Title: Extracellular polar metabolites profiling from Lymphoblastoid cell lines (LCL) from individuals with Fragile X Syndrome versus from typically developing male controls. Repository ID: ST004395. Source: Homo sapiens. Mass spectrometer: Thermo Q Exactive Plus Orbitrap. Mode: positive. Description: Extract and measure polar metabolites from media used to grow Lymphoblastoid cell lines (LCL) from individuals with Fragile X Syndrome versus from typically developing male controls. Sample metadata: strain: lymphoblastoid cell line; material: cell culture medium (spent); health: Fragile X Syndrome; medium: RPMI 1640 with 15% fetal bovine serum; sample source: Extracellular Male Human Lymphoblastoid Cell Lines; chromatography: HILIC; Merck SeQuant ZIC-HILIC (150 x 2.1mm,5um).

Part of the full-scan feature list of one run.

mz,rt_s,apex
140.118,9,2.3e4
170.065,11,2.7e4
117.960,11,2.7e4
113.112,12,3.7e4
340.393,12,3.6e4
343.295,12,3.1e4
93.041,12,2.7e4
179.118,12,2.6e4
208.181,13,2.8e4
125.090,13,2.1e4
216.124,15,2.7e4
84.064,15,2.6e4
425.445,16,3.3e4
211.144,16,2.1e4
204.124,18,3.3e4
152.143,18,2.8e4
114.104,18,2.8e4
168.066,18,2.4e4
209.128,18,1.9e4
122.060,19,3.3e4
140.037,21,2.5e4
306.181,21,2.1e4
796.606,21,1.9e4
160.109,22,3.5e4
205.086,22,2.4e4
140.071,22,2.3e4
150.112,24,2.9e4
155.047,24,2.5e4
135.080,24,2.1e4
114.104,25,3.1e4
168.138,27,3.0e4
178.086,27,2.7e4
232.169,27,2.5e4
126.077,27,2.4e4
160.984,27,2.2e4
206.067,28,3.1e4
228.123,28,3.1e4
388.253,28,2.9e4
174.149,28,2.9e4
156.113,28,2.8e4
